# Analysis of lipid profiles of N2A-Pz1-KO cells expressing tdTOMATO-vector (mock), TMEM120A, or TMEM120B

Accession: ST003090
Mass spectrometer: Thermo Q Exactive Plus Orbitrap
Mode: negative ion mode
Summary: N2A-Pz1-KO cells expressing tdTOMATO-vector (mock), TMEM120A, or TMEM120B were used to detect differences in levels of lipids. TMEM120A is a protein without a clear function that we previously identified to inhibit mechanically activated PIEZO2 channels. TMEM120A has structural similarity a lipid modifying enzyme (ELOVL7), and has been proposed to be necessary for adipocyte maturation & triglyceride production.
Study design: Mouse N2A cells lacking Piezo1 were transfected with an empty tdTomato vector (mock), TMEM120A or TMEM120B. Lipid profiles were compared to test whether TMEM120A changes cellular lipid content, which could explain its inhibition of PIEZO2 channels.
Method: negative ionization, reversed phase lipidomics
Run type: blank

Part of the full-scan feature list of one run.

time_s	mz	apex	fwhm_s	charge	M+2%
909	478.4706	2.3e4	10	-	-
909	309.1738	1.8e4	21	-	-
909	754.6952	1.7e4	9	-	-
910	260.9992	2.6e4	84	-	-
910	241.9832	2.2e4	25	-	-
910	372.0652	1.9e4	3	-	-
910	341.1956	3.2e4	55	-	-
910	286.0357	2.3e4	20	-	-
910	291.8991	1.9e4	10	-	-
910	565.4390	1.8e4	3	-	-
910	255.3624	1.7e4	51	-	-
911	383.1427	4.0e4	34	-	-
911	613.5699	3.9e4	10	-	-
911	290.9844	1.7e4	7	-	-
911	383.3165	2.2e4	13	-	-
912	301.9115	3.0e4	22	-	-
912	237.8613	2.6e4	16	-	-
912	469.2027	2.2e4	12	-	-
912	242.9799	2.2e4	35	-	-
912	431.8739	2.3e4	10	-	-
912	340.2103	2.3e4	15	-	-
912	694.9577	2.1e4	34	-	-
912	645.5802	1.9e4	8	-	-
913	659.5956	2.9e4	12	-	-
913	283.1551	1.7e4	4	-	-
913	273.0979	1.7e4	3	-	-
913	703.5678	5.5e4	11	-	-
913	234.1580	2.4e4	6	-	-
914	351.2514	2.4e4	35	-	-
914	640.5885	2.3e4	8	-	-
914	371.9050	2.3e4	6	-	-
914	382.1303	3.0e4	47	-	-
914	293.0284	2.1e4	5	-	-
914	473.3996	2.0e4	16	-	-
914	231.1237	1.7e4	15	-	-
915	396.1460	7.4e4	150	1	-
915	340.3299	1.9e4	6	-	-
915	699.4794	1.8e4	5	-	-
915	410.1616	6.3e4	108	-	-
915	237.8613	3.2e4	4	-	-
915	229.1080	2.3e4	46	-	-
915	327.1907	1.9e4	6	-	-
915	372.0652	1.8e4	4	-	-
915	256.9341	1.8e4	5	-	-
916	565.5838	2.9e4	12	-	-
916	704.5713	2.6e4	9	-	-
916	261.1342	1.9e4	14	-	-
916	256.9781	2.6e4	22	-	-
916	229.1808	2.4e4	55	-	-
916	245.1029	2.0e4	9	-	-
916	705.9213	1.8e4	14	-	-
917	233.1030	4.8e4	130	-	-
917	468.2816	2.2e4	13	-	-
917	218.9311	1.9e4	17	-	-
917	230.8693	2.0e4	23	-	-
917	454.9905	1.9e4	6	-	-
918	291.9687	1.9e4	5	-	-
919	397.1493	2.0e4	5	-	-
919	495.1390	1.9e4	4	-	-
919	409.0667	1.8e4	19	-	-
919	401.8985	1.9e4	3	-	-
920	231.1237	2.1e4	5	-	-
920	654.9228	2.0e4	8	-	-
920	782.7265	1.9e4	11	-	-
920	626.8919	1.9e4	18	-	-
920	239.2016	1.7e4	7	-	-
920	347.9655	1.7e4	5	-	-
921	254.2206	2.4e4	57	-	-
921	213.0768	2.0e4	11	-	-
921	649.9531	1.8e4	6	-	-
921	500.9664	1.8e4	4	-	-
921	480.4863	2.9e4	13	-	-
921	343.1759	2.4e4	23	-	-
921	321.8138	2.0e4	16	-	-
921	353.0227	1.9e4	4	-	-
921	355.1113	1.9e4	10	-	-
921	627.9483	1.8e4	8	-	-
922	263.9496	4.7e4	67	-	-
922	709.7088	4.6e4	10	1	-
922	282.9755	1.9e4	15	-	-
922	723.7242	7.4e4	10	-	-
922	271.2278	4.5e4	32	-	-
922	227.0925	3.0e4	32	-	-
922	301.1655	2.4e4	17	-	-
922	319.8168	2.1e4	12	-	-
922	429.8769	1.9e4	9	-	-
922	218.8760	1.8e4	4	-	-
923	592.6115	6.4e4	21	-	-
923	529.2729	1.8e4	4	-	-
923	239.1288	7.7e4	51	-	-
923	207.0122	2.4e4	24	-	-
923	269.1393	1.8e4	7	-	-
924	273.8317	3.2e4	13	-	-
924	212.9108	2.9e4	40	-	-
924	301.2171	2.1e4	11	-	-
924	309.2797	2.0e4	16	-	-
924	737.7034	2.0e4	12	-	-
924	383.1745	1.9e4	9	-	-
924	234.1580	1.8e4	6	-	-
924	343.2851	4.8e4	46	-	-
924	467.0057	3.4e4	52	-	-
924	267.2329	3.1e4	17	-	-
925	315.2538	6.0e4	208	-	-
925	589.5924	5.1e4	18	1	-
925	322.8387	4.2e4	100	-	-
925	724.7277	4.2e4	12	-	-
925	201.8020	3.8e4	12	-	-
925	228.1604	3.4e4	99	-	-
925	788.9770	3.1e4	39	-	-
925	319.8641	2.2e4	18	-	-
925	257.1393	2.0e4	20	-	-
925	624.5765	2.0e4	30	-	-
925	508.5175	1.9e4	9	-	-
925	273.1343	1.8e4	15	-	-
925	231.9434	5.7e4	86	-	-
925	285.2070	2.2e4	27	-	-
925	313.1753	1.9e4	29	-	-
925	744.9538	1.8e4	8	-	-
926	424.1772	4.4e4	100	-	-
926	505.4985	2.8e4	11	-	-
926	206.9423	2.3e4	12	-	-
926	273.0979	2.1e4	25	-	-
926	243.1965	2.0e4	37	-	-
926	297.8168	2.0e4	9	-	-
926	225.1860	1.9e4	15	-	-
926	243.1794	4.8e4	168	-	-
926	701.6438	2.9e4	12	-	-
926	455.1870	2.4e4	53	-	-
926	293.0283	2.0e4	23	-	-
926	239.0923	1.8e4	5	-	-
926	495.1390	1.7e4	7	-	-
926	411.1649	1.7e4	8	-	-
927	269.8376	6.2e4	67	-	-
927	225.1496	4.2e4	44	-	-
927	544.9656	3.2e4	23	-	-
927	679.6622	2.3e4	10	-	-
927	694.9578	2.2e4	16	-	-
927	464.0150	1.7e4	11	-	-
928	655.6161	2.2e4	9	-	-
928	389.2694	2.0e4	7	-	-
928	317.8670	1.8e4	8	-	-
928	350.1252	7.3e4	179	-	-
928	253.1446	4.0e4	28	-	-
928	213.0380	2.4e4	20	-	-
928	423.2256	2.3e4	21	-	-
928	206.9215	2.2e4	13	-	-
928	213.0768	2.1e4	16	-	-
928	682.6366	1.9e4	10	-	-
928	261.1342	1.7e4	5	-	-
929	289.9019	5.5e4	65	-	-
929	429.8769	2.1e4	9	-	-
929	286.2022	2.1e4	28	-	-
929	217.1080	2.0e4	23	-	-
929	216.8803	3.6e4	67	-	-
929	380.7973	2.9e4	41	-	-
929	257.9472	2.1e4	15	-	-
929	319.8167	1.7e4	7	-	-
930	257.8190	6.3e4	72	-	-
930	432.9898	2.2e4	7	-	-
930	329.2696	1.8e4	5	-	-
930	580.3956	1.7e4	5	-	-
930	432.8381	2.9e4	66	-	-
930	453.3946	2.1e4	7	-	-
930	239.2016	1.8e4	9	-	-
931	327.2539	2.2e4	13	-	-
931	227.0539	2.1e4	17	-	-
931	204.9245	4.7e4	84	-	-
931	431.8739	2.1e4	6	-	-
931	245.1393	1.8e4	8	-	-
931	489.8978	1.8e4	11	-	-
931	383.3164	1.7e4	20	-	-
932	239.9871	3.1e4	29	-	-
932	212.9883	2.3e4	54	-	-
932	279.1271	2.2e4	92	-	-
932	685.9342	1.7e4	5	-	-
932	224.8269	1.7e4	5	-	-
932	316.9209	3.3e4	59	-	-
932	397.3321	3.1e4	4	-	-
932	731.5988	2.7e4	9	-	-
932	469.2027	1.8e4	6	-	-
932	411.3477	1.8e4	31	-	-
933	347.8605	5.6e4	68	-	-
933	412.3430	2.0e4	8	-	-
933	514.0314	1.8e4	11	-	-
934	321.2103	2.4e4	26	-	-
934	374.0279	1.8e4	5	-	-
934	434.8646	1.8e4	13	-	-
934	259.0641	2.0e4	12	-	-
934	433.0446	1.9e4	11	-	-
934	371.9050	1.9e4	19	-	-
934	392.9750	1.8e4	12	-	-
934	475.1743	1.8e4	3	-	-
935	707.6933	1.8e4	5	-	-
935	374.8795	3.1e4	61	-	-
936	369.1270	4.3e4	125	-	-
936	283.2279	2.3e4	19	-	-
936	522.5331	2.1e4	16	-	-
936	241.9866	2.0e4	29	-	-
936	327.1908	1.9e4	3	-	-
936	241.1809	3.4e4	10	-	-
936	368.3612	2.8e4	19	-	-
936	235.8642	2.7e4	84	-	-
936	455.1870	2.3e4	6	-	-
937	262.8830	4.2e4	84	-	-
937	394.1748	1.9e4	19	-	-
937	255.8219	6.3e4	71	-	-
937	320.8416	4.9e4	77	-	-
937	279.1633	3.2e4	8	-	-
937	766.7759	2.6e4	12	-	-
937	387.0036	2.3e4	12	-	-
937	355.1113	1.9e4	10	-	-
938	209.9490	5.5e4	60	-	-
938	369.3008	2.9e4	63	-	-
938	751.7573	2.3e4	12	-	-
938	432.9533	2.1e4	15	-	-
938	298.1561	6.7e4	257	-	-
938	359.1837	2.1e4	6	-	-
938	285.0830	1.9e4	25	-	-
938	343.8644	1.9e4	13	-	-
938	428.3378	1.8e4	8	-	-
939	239.1288	6.5e4	9	-	-
939	317.8671	2.1e4	6	-	-
939	389.2694	2.1e4	8	-	-
939	363.2514	2.0e4	9	-	-
939	523.3306	2.0e4	5	-	-
939	654.9224	1.8e4	3	-	-
939	279.2329	5.6e4	203	-	-
939	264.8801	2.8e4	96	-	-
939	495.1391	1.8e4	9	-	-
940	447.0053	4.0e4	11	-	-
940	765.7728	3.6e4	13	-	-
941	455.1871	2.6e4	2	-	-
941	299.1489	2.5e4	67	-	-
941	235.0403	2.4e4	43	-	-
941	298.2467	1.9e4	8	-	-
941	394.9756	1.9e4	20	-	-
941	632.6432	1.7e4	12	-	-
941	289.0304	6.5e4	225	-	-
941	285.9996	5.4e4	208	-	-
941	245.8947	3.6e4	69	-	-
941	721.7086	3.3e4	9	-	-
941	405.8192	2.9e4	24	-	-
941	694.9577	2.1e4	31	-	-
941	752.7608	1.9e4	3	-	-
942	469.2027	2.5e4	26	-	-
942	378.8002	2.3e4	24	-	-
942	241.9833	2.1e4	26	-	-
942	323.1684	2.0e4	7	-	-
942	405.1031	1.9e4	12	-	-
942	411.3477	1.8e4	23	-	-
942	234.1579	1.7e4	6	-	-
942	429.0539	5.2e4	9	-	-
942	301.1654	2.4e4	15	-	-
942	428.2862	1.8e4	14	-	-
943	316.9074	3.7e4	118	-	-
943	631.6395	3.1e4	16	-	-
943	649.6774	2.0e4	8	-	-
943	255.1027	1.9e4	107	-	-
943	263.0715	4.2e4	78	-	-
943	445.0632	3.8e4	62	-	-
943	407.2830	2.0e4	5	-	-
943	434.8647	2.0e4	17	-	-
944	432.9896	1.9e4	12	-	-
944	648.6742	6.8e4	15	-	-
944	319.2407	3.7e4	57	-	-
944	278.1527	2.7e4	5	-	-
944	269.1757	2.0e4	24	-	-
945	412.2856	1.8e4	5	-	-
945	259.8160	2.2e4	38	-	-
945	301.2171	1.9e4	20	-	-
945	273.1343	1.9e4	10	-	-
945	401.1299	1.7e4	4	-	-
946	293.8227	3.0e4	50	-	-
946	615.9285	2.6e4	52	-	-
946	206.9215	2.1e4	29	-	-
946	245.1393	2.1e4	11	-	-
946	243.1965	1.9e4	4	-	-
946	468.2817	1.9e4	4	-	-
946	271.8347	6.0e4	71	-	-
946	219.8553	2.3e4	74	-	-
946	450.2446	2.0e4	9	-	-
946	409.0667	1.8e4	8	-	-
946	225.1859	1.8e4	13	-	-
946	203.0925	1.7e4	7	-	-
947	282.2518	6.4e4	281	-	-
947	295.8196	4.2e4	25	-	-
947	237.8613	2.7e4	18	-	-
947	239.0926	2.6e4	37	-	-
947	359.1837	2.2e4	3	-	-
947	383.3165	1.9e4	8	-	-
947	256.9340	1.9e4	13	-	-
948	439.3790	1.9e4	5	-	-
948	209.0043	1.9e4	9	-	-
948	317.8670	2.3e4	42	-	-
948	233.0430	2.1e4	5	-	-
948	321.2103	2.0e4	6	-	-
948	231.1237	1.9e4	14	-	-
948	213.0768	1.8e4	8	-	-
949	293.1756	4.3e4	117	-	-
949	200.9609	2.0e4	25	-	-
949	644.9596	3.1e4	146	-	-
949	519.1487	2.7e4	34	-	-
949	213.0152	2.7e4	45	-	-
949	209.0794	2.3e4	19	-	-
949	242.9800	2.1e4	16	-	-
949	397.1494	2.0e4	5	-	-
949	295.2276	1.8e4	5	-	-
949	491.8948	1.7e4	4	-	-
950	286.0391	5.8e4	27	-	-
950	257.1393	2.2e4	44	-	-
950	222.8297	2.1e4	3	-	-
950	426.8890	1.8e4	7	-	-
950	283.2279	2.2e4	9	-	-
950	239.2016	1.9e4	21	-	-
950	240.0235	1.8e4	7	-	-
951	675.7037	7.0e4	24	1	-
951	432.9897	2.5e4	7	-	-
951	343.1759	2.1e4	5	-	-
951	534.0187	1.9e4	9	-	-
951	286.2022	1.9e4	13	-	-
951	239.0956	5.6e4	60	-	-
951	309.1732	2.4e4	6	-	-
951	297.8168	2.1e4	33	-	-
951	207.0123	1.9e4	6	-	-
952	349.8575	3.5e4	67	-	-
952	321.9240	2.1e4	5	-	-
952	363.2515	1.9e4	20	-	-
952	464.8501	1.8e4	3	-	-
952	298.2467	1.8e4	12	-	-
952	296.9912	2.7e4	56	-	-
952	402.9497	1.8e4	31	-	-
952	355.1113	1.7e4	6	-	-
953	429.8769	2.9e4	51	-	-
953	807.8190	2.7e4	11	-	-
953	433.0446	2.4e4	13	-	-
953	402.9905	1.9e4	5	-	-
953	313.1753	1.7e4	4	-	-
954	290.9845	2.3e4	34	-	-
954	264.1604	2.2e4	23	-	-
954	654.8863	2.1e4	80	-	-
954	448.2735	1.8e4	18	-	-
954	293.0283	1.8e4	18	-	-
955	493.8660	2.3e4	51	-	-
955	374.0279	2.1e4	23	-	-
955	439.3790	1.8e4	11	-	-
955	808.8224	1.8e4	11	-	-
955	239.1289	7.7e4	8	-	-
955	417.2102	4.9e4	85	-	-
955	409.0668	2.0e4	6	-	-
955	200.9400	2.0e4	17	-	-
955	323.1683	1.8e4	4	-	-
955	283.1551	1.8e4	4	-	-
955	259.0640	1.7e4	11	-	-
956	241.9832	2.3e4	23	-	-
956	285.0829	1.7e4	5	-	-
956	401.1298	2.1e4	10	-	-
956	793.8033	2.1e4	10	-	-
957	701.7189	6.2e4	16	1	-
957	423.2257	2.3e4	18	-	-
957	383.3164	2.0e4	5	-	-
957	203.0924	1.8e4	5	-	-
957	241.9866	2.2e4	10	-	-
957	225.1132	1.7e4	5	-	-
958	239.1289	6.9e4	17	-	-
958	626.8917	2.5e4	13	-	-
958	482.2971	2.0e4	5	-	-
958	433.0447	2.8e4	8	-	-
958	408.1904	1.8e4	8	-	-
959	687.7035	6.5e4	8	-	-
959	605.6237	1.8e4	12	-	-
959	387.0035	1.7e4	13	-	-
959	304.9711	1.7e4	5	-	-
960	277.1445	4.4e4	22	-	-
960	213.0152	2.1e4	11	-	-
960	313.1752	1.8e4	12	-	-
961	279.1634	3.5e4	42	-	-
962	690.7227	4.9e4	16	-	-
962	688.7068	2.9e4	13	-	-
962	466.3101	2.1e4	22	-	-
962	271.1914	1.7e4	9	-	-
962	297.0469	1.9e4	7	-	-
962	343.1759	1.9e4	16	-	-
963	201.0768	3.6e4	3	-	-
963	648.6742	2.1e4	4	-	-
963	705.7413	2.1e4	16	-	-
963	313.2383	3.2e4	142	-	-
963	673.6879	2.4e4	17	-	-
963	274.9628	2.1e4	20	-	-
963	217.1080	1.8e4	5	-	-
963	259.9084	1.8e4	12	-	-
963	309.1528	1.7e4	7	-	-
964	236.9467	2.0e4	31	-	-
964	364.9785	1.9e4	13	-	-
964	206.9423	1.8e4	31	-	-
964	327.1802	5.1e4	150	-	-
964	243.1237	2.6e4	87	-	-
964	242.9800	2.4e4	21	-	-
964	214.1448	2.3e4	24	-	-
964	229.1080	2.3e4	20	-	-
964	464.0149	1.9e4	17	-	-
